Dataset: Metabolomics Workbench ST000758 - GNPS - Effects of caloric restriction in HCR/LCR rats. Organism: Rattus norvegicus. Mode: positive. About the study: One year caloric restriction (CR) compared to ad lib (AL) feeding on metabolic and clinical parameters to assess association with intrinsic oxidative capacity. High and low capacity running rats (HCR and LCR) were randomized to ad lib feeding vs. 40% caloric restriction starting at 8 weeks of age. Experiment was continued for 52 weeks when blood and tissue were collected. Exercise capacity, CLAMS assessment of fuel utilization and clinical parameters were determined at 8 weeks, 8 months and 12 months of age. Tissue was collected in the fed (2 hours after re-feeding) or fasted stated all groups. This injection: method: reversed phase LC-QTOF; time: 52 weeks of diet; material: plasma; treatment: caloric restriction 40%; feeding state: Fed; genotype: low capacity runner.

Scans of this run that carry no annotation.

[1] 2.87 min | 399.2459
strong (>30%): 399.2495
medium (5-30%): 299.1608 338.9705 199.0721 256.9643 356.9789
weak (<5%): 382.3459 101.0980 381.3160 364.3438 296.3040 57.0714 371.3178 364.3217

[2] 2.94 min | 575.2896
strong (>30%): 433.1526
medium (5-30%): 377.0932 575.2901 335.1794 321.0319 279.1149
weak (<5%): 271.2073 557.4605

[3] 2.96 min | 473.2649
strong (>30%): 473.2628
medium (5-30%): 59.0631 430.2976 413.2669
weak (<5%): 412.2960 456.2702 184.0812 355.2110 322.9320 256.9649 268.9486 455.3105 428.8964 413.3154

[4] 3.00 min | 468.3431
strong (>30%): 468.3435
medium (5-30%): 425.3051 451.3579 450.3318 283.1719
weak (<5%): 294.3127 450.3481 89.0626 296.3243 133.0888 312.3253 294.3260 88.1158 62.0605

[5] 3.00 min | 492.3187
strong (>30%): 363.1745 475.2976 307.1072 320.3313 338.3421 419.2349 251.0428
medium (5-30%): 474.3293 102.1274 418.3100 363.1443
weak (<5%): 307.1275

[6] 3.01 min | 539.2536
strong (>30%): 539.2554
medium (5-30%): 159.0803 184.0738 483.1967 521.3745 231.0812 175.0217 483.1747 107.0496
weak (<5%): 104.1074 253.1253 330.9239 131.0848 404.2073

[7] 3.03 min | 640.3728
strong (>30%): 640.3646
medium (5-30%): 102.1293 543.0603 623.2900 543.0920
weak (<5%): 537.2794 279.2291

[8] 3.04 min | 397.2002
strong (>30%): 397.2010 119.0855
medium (5-30%): 380.2111 150.0274 379.2992 263.1274 337.2414 379.3596 262.1523 284.2863 263.1137 149.0186 149.0307
weak (<5%): 256.9654

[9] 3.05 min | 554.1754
strong (>30%): 371.1004 355.0692
medium (5-30%): 223.0625 554.1750 281.0522 420.1844 267.0002 299.0591 537.1477 285.0068 519.1394 297.0807
weak (<5%): 207.0289 429.0916

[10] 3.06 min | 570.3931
strong (>30%): 377.3431
medium (5-30%): 517.3560 371.2283 401.3415 570.3907 553.3699 535.4614
weak (<5%): 133.0880

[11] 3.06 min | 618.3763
strong (>30%): 618.3762 88.1136
medium (5-30%): 559.1621 531.2671 531.2897
weak (<5%): 500.1536 119.0825 88.0788

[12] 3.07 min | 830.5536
strong (>30%): 830.5519 531.2730
medium (5-30%): 812.5397 184.0736
weak (<5%): 794.5324 119.0857 548.2943 397.1978 712.4642 411.1841 235.1458

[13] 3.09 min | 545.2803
strong (>30%): 435.1676 545.2784 229.0016
medium (5-30%): 183.0417 379.1079
weak (<5%): 361.0891 439.2051 425.2475 165.0301

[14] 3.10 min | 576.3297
strong (>30%): 531.2715 576.3337
medium (5-30%): 119.0851 397.2064 263.1296 307.1166 411.1858
weak (<5%): 133.0640

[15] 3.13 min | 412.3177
strong (>30%): 275.2576 352.3133 412.3197
medium (5-30%): 351.3107 107.0707 377.3410 377.2016 395.3042 395.2851 149.0211 394.3045
weak (<5%): 395.1956 249.0846 89.0607

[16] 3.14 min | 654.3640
strong (>30%): 637.3069 581.2452
medium (5-30%): 525.1822

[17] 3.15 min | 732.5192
strong (>30%): 732.5256
medium (5-30%): 672.5119 177.0920 612.4896
weak (<5%): 671.5067 448.2585 672.5441 346.2318 184.0714 730.1761 328.2305 670.5720 388.2116 313.2044

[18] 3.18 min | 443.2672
strong (>30%): 323.2267 443.2682 309.2100 341.2373 383.2473
medium (5-30%): 327.2214 401.2561
weak (<5%): 359.2482

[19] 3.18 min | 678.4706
strong (>30%): 678.4665 618.1774
medium (5-30%): 184.0733 617.1747
weak (<5%): 559.1702

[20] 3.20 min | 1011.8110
strong (>30%): 1011.8075 667.5173
medium (5-30%): 727.5378
weak (<5%): 685.5294 951.7852 309.2099 653.4991 635.4930

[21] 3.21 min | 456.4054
strong (>30%): 456.4024
medium (5-30%): 85.0293 421.2525
weak (<5%): 397.3265 149.0248 176.1669 97.0963

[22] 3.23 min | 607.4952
strong (>30%): 607.4972 323.2261 341.2360
medium (5-30%): 219.1740

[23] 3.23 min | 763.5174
strong (>30%): 763.5182
medium (5-30%): 727.5414 653.4995 309.2117 635.4951 401.2581 419.2212 383.2464 327.2207
weak (<5%): 475.2913 616.1791 667.5211 419.2688 345.2354

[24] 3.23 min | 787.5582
strong (>30%): 443.2678 787.5610 727.5385
medium (5-30%): 667.5133 309.2097 653.5022 383.2481 327.2202 635.4959 401.2548 461.2803

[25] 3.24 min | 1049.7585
strong (>30%): 929.7115 989.7308 705.4636 1049.7526 765.4916
medium (5-30%): 947.7253 989.8080 704.6142 705.4944 929.7747
weak (<5%): 691.4552

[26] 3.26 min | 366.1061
strong (>30%): 349.2573 295.2277 88.1148 231.2087
medium (5-30%): 137.1318 349.2972 195.1219 349.3149 277.2224 279.0945 349.1896 313.2254 113.0954

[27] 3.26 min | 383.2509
strong (>30%): 323.2263 341.2378 383.2535
weak (<5%): 359.2482

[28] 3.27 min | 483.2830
strong (>30%): 483.2867 113.0968 283.1789
medium (5-30%): 439.2028 341.2038 466.3946 341.2233 81.0350 284.0528 95.0927 85.0298
weak (<5%): 178.1153 59.0621

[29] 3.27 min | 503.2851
strong (>30%): 323.2263 443.2683 383.2473 341.2384 309.2101
medium (5-30%): 401.2599 327.2219 461.2806
weak (<5%): 359.2470 503.2894

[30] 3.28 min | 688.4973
strong (>30%): 688.4926
medium (5-30%): 177.0904 671.3570
weak (<5%): 639.3550 133.0646 221.1168 295.2274 184.0712 650.3685 646.3149 644.3179 628.3258 104.1099

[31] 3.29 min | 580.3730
strong (>30%): 524.3708
medium (5-30%): 219.1750 184.0732 524.4004 506.3572 545.3557 113.0932 506.3853
weak (<5%): 306.1689 104.1090

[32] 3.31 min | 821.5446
strong (>30%): 821.5417 804.5168
medium (5-30%): 618.3116 618.3331 294.1087 506.1820 586.3361 674.3878 506.1964 562.2369 477.1771 562.2698 730.4224 400.1536

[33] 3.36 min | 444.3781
strong (>30%): 444.3840 324.2294 59.0638
medium (5-30%): 310.2168 342.2440 384.2408 427.3007
weak (<5%): 323.2358 399.2379 384.2630 309.2083 323.2206

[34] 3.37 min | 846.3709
strong (>30%): 829.3493 846.3777
medium (5-30%): 551.2311 279.1208 397.2030
weak (<5%): 695.2553 263.1283

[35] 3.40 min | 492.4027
strong (>30%): 475.2988 102.1281 363.1734 492.4046 419.2370
medium (5-30%): 307.1155 434.2951 251.0507 325.2200 307.1004 372.2444
weak (<5%): 251.0348 436.1703 175.1106

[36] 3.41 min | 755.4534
strong (>30%): 755.4569 219.1743
medium (5-30%): 589.1509
weak (<5%): 184.0694 693.1689 163.1111 119.0252 607.2035

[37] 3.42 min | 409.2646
strong (>30%): 149.0232 392.2854 150.0278
medium (5-30%): 167.0336 280.1636 367.2500 279.1598 349.2359 168.0371 121.0316 262.1523
weak (<5%): 261.1525 113.1333 349.2510

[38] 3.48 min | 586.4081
strong (>30%): 569.3816
medium (5-30%): 119.0846 135.0796 273.2570 413.2605
weak (<5%): 289.2503 411.3143 484.1320 435.2920 281.1410

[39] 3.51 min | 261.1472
strong (>30%): 98.9757 99.9809
medium (5-30%): 159.0314 160.0319 141.0376 140.0016 200.0247 201.0340 116.9941 244.1914 159.9930 158.9961 243.1482 201.1231

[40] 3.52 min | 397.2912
strong (>30%): 397.2957 285.1657 149.0235
medium (5-30%): 173.0418 337.2433 256.9676 155.0331 316.2989 380.2246 355.2558 150.0283 276.9616
weak (<5%): 379.2893 59.0589

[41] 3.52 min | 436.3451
strong (>30%): 391.2817 149.0251 436.3409
medium (5-30%): 275.1689 279.1524 167.0350 419.2968 261.1425 383.3377 71.0863 147.1146 419.3604 419.1668 279.1648

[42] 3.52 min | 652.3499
strong (>30%): 652.3549
medium (5-30%): 88.1146 635.2804
weak (<5%): 261.1186

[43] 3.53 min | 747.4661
strong (>30%): 618.3150 747.4739 506.1931 562.2548 674.3781
medium (5-30%): 730.4374 382.1382 438.2029 276.0963 544.2455 177.0920 600.3191 562.2185
weak (<5%): 413.2667

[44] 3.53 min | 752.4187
strong (>30%): 752.4258
medium (5-30%): 692.1938
weak (<5%): 650.1239 534.2462 692.2532 184.0709 617.1696 88.1128 693.4067 656.1362 645.3426 586.2443

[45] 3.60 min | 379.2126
strong (>30%): 214.9539 149.0245 258.9639
medium (5-30%): 256.9640 275.0118 172.9444 154.9319 232.9638 361.3046 276.9573 276.9774 261.1432 101.0611 257.9717

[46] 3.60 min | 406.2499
strong (>30%): 406.2527
medium (5-30%): 391.2243 196.1129
weak (<5%): 365.3231 297.0818 389.3326 371.2267 281.0542 365.2886 223.0730 211.1293 119.0847 59.0649 225.0462

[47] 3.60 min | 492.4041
strong (>30%): 102.1282 492.4072 475.2937
medium (5-30%): 363.1740 307.1053 251.0456 419.2304 419.2465 432.2781
weak (<5%): 307.1284 429.1131

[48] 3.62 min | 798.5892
strong (>30%): 391.2835 780.5519
medium (5-30%): 149.0233 279.1589 184.0731 167.0338
weak (<5%): 261.1481

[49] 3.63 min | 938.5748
strong (>30%): 531.2717
medium (5-30%): 548.3024 307.1128 397.2009 764.4078 235.1456 119.0868

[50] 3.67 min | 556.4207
strong (>30%): 556.4221 177.0911
medium (5-30%): 371.2117
weak (<5%): 133.0652 373.1015 539.2825 539.4049 357.0687 405.2050 355.0677

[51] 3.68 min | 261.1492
strong (>30%): 98.9757
medium (5-30%): 99.9788 158.9970 160.0005 140.0019 201.0624 159.0332 141.0030 160.0316 177.0069 160.0443 141.0409 117.9900 219.0564

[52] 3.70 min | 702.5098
strong (>30%): 702.5145
medium (5-30%): 616.1785 177.0887 381.2962 312.3307 391.2853 391.2729 312.3689
weak (<5%): 642.3544 639.2665 642.2120 503.2887 184.0767 149.0226

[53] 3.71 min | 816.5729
strong (>30%): 816.5741 665.2624
medium (5-30%): 799.3328 798.5589 184.0744 781.3237 133.0650
weak (<5%): 780.5538 515.2028 249.1113 645.2346 458.2827 313.0863 647.2584

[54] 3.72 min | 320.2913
strong (>30%): 320.2932
medium (5-30%): 98.9771 158.9985 303.2596 275.1568 303.1130
weak (<5%): 215.9591 200.0665 200.0220 257.1877 116.0746 102.1272

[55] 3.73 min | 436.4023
strong (>30%): 149.0246 391.2839 419.3755 436.4020 167.0319
medium (5-30%): 401.2615 279.1599 293.1761 261.1422 113.1307 57.0769 89.0542 85.1008 195.1227

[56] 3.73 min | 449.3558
strong (>30%): 59.0632

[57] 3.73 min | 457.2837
strong (>30%): 397.2930 457.2859 323.2234
medium (5-30%): 341.2372 401.2294 285.1659 415.3069 337.2447 173.0437 415.3304 397.2503
weak (<5%): 345.1564 289.1008 274.9778

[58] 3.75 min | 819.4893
strong (>30%): 742.4456
medium (5-30%): 429.2356 801.5806 819.4963 219.1744 524.2705 402.3390 816.8524 783.5788 184.0704
weak (<5%): 802.3315 763.4973 263.1050

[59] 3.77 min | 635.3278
strong (>30%): 635.3231
medium (5-30%): 579.2579 523.1946 219.1720 467.1424
weak (<5%): 579.2874 467.1263 361.0956 163.1176 149.0188 618.1929 594.1140 452.9434 223.0480

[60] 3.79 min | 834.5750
strong (>30%): 817.5432 834.5709
medium (5-30%): 761.4791 688.3969 632.3296 576.2691 660.3989
weak (<5%): 772.5289 716.4566

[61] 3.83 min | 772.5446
strong (>30%): 754.5355 772.5482
medium (5-30%): 184.0730 413.2643
weak (<5%): 414.2673

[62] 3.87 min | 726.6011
strong (>30%): 391.2853 149.0229
medium (5-30%): 279.1574 167.0342 726.5938 261.1504
weak (<5%): 336.2280 398.2936 113.1333 640.2034 335.2259 336.1306 336.3250

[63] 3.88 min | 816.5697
strong (>30%): 816.5731
medium (5-30%): 184.0740 798.5580
weak (<5%): 780.5674 676.4517 716.4814 756.1705 185.0741 696.2775 780.5347 798.5109 813.9418

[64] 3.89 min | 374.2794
strong (>30%): 374.2821
medium (5-30%): 283.2661 325.3062 71.0872 153.1244 339.2851 147.0676
weak (<5%): 357.1197

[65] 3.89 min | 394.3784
strong (>30%): 59.0626 394.3792 377.3250 195.1216 151.0300
medium (5-30%): 150.0267 149.0230 377.2675 168.0337 169.0361 359.2499 152.0318
weak (<5%): 71.0871 58.0734

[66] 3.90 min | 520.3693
strong (>30%): 520.3730
medium (5-30%): 366.3698 348.3607 502.3634
weak (<5%): 184.0721 446.3389 348.3830 414.2660 104.1058 399.9753 129.1026

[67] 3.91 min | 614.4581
strong (>30%): 614.4614 177.0909
medium (5-30%): 415.2393
weak (<5%): 133.0652 555.1732

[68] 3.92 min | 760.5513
strong (>30%): 760.5551 742.5360
medium (5-30%): 177.0910 184.0737
weak (<5%): 547.3095 575.2686 219.1751 638.1306 547.3299 413.2598 758.1245

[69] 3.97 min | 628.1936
strong (>30%): 371.1019 355.0703 628.1936
medium (5-30%): 445.1204 223.0641 281.0514 341.0182 429.0890 266.9996 297.0823 593.1565 611.1694
weak (<5%): 207.0314 285.0109

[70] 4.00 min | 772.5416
strong (>30%): 772.5449 754.5392
medium (5-30%): 184.0728

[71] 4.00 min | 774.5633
strong (>30%): 756.5501
medium (5-30%): 774.5616 184.0733

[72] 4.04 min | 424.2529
strong (>30%): 407.2256 182.9780 164.9671 136.9722 407.3371 239.1463 295.1007
medium (5-30%): 424.2534 149.0260 133.0857 108.9747 71.0886 57.0731 166.0943

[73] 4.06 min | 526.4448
strong (>30%): 526.4402 88.1136
medium (5-30%): 327.2038
weak (<5%): 413.2705 59.0630 133.0856 509.3985 283.1777 89.0598 184.0758 136.0648

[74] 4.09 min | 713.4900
strong (>30%): 713.4836
medium (5-30%): 528.2712 219.1730 472.2076 653.1409 163.1098 678.5004 584.3350 617.1694
weak (<5%): 615.1785 416.1476 401.1851 323.2874 669.1757

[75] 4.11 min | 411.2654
strong (>30%): 411.2667 355.2028 175.0155 231.0768
medium (5-30%): 149.0223 150.0253
weak (<5%): 394.2883 394.3337 69.0728 151.0315 125.1343 152.0311 351.2497

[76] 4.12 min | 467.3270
strong (>30%): 411.2623
medium (5-30%): 231.0807 355.2028 149.0173 233.0021 175.0135 215.0283
weak (<5%): 391.2758 287.1357 214.9827

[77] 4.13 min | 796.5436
strong (>30%): 796.5440 778.5370
medium (5-30%): 184.0735
weak (<5%): 737.4662

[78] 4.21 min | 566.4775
strong (>30%): 369.3534 566.4742 88.1134 531.4019
medium (5-30%): 411.2694 159.0990 100.1143 549.3181 531.3842 219.1741 153.8378
weak (<5%): 69.0709 263.2176

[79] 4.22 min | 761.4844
strong (>30%): 761.4860 219.1738
medium (5-30%): 744.4794 744.4504
weak (<5%): 179.1082 743.5489 632.3192 184.0744 688.3948 701.3771 614.1761 220.1845

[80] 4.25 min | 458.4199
strong (>30%): 88.1131 458.4213 398.2936
medium (5-30%): 423.3654 416.3129 173.0439 441.3158 286.1691 174.0480
weak (<5%): 397.2912 416.3425 415.2992 315.1791

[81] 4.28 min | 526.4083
strong (>30%): 526.4144 177.0908
medium (5-30%): 327.1835 133.0668
weak (<5%): 133.0876 509.4078 491.3776

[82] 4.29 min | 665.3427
strong (>30%): 665.3416
medium (5-30%): 119.0863 237.1620 235.1581 656.5099 441.1944 411.1879 279.1255 607.4534 133.0654 612.4640 307.1169
weak (<5%): 249.1276 441.1795

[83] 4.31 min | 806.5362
strong (>30%): 806.5388
medium (5-30%): 788.5275 184.0739
weak (<5%): 416.3077 414.2743 747.4660 415.2119 744.3560 399.2532 416.2103

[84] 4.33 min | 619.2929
strong (>30%): 619.2957
medium (5-30%): 589.2979
weak (<5%): 507.1624 563.2261 560.1714 417.2127 361.1630 473.2891 117.0096 443.0858 306.9216 305.0880 454.9290 88.1153

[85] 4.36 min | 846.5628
strong (>30%): 846.5591 828.5511
medium (5-30%): 184.0743
weak (<5%): 663.4838 787.4744 788.5261 787.5035

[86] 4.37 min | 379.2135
strong (>30%): 214.9547 184.0732 149.0234 258.9654
medium (5-30%): 256.9658 232.9643 172.9473 257.0107 276.9715 275.0128 198.9511 318.9974 124.9967 337.0058

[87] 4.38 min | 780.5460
strong (>30%): 597.5038 721.4952 184.0736
medium (5-30%): 413.2610 633.1855 618.1742 618.1956 762.5499 762.5077 573.4835
weak (<5%): 617.1722 390.3239 616.1940 579.4863

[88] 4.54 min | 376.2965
strong (>30%): 376.2922
medium (5-30%): 256.9625 374.2745
weak (<5%): 165.1246 359.3205 191.1280 295.2327 152.0384 341.3024

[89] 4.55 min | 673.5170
strong (>30%): 673.5249 184.0735
weak (<5%): 336.3211 336.2184 124.9962 335.2163

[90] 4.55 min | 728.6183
strong (>30%): 391.2852 149.0240
medium (5-30%): 279.1599 167.0329
weak (<5%): 261.1483 113.1330 728.6164

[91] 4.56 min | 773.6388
strong (>30%): 436.3105 773.6452
medium (5-30%): 376.2919 184.0753
weak (<5%): 436.4034 435.3991
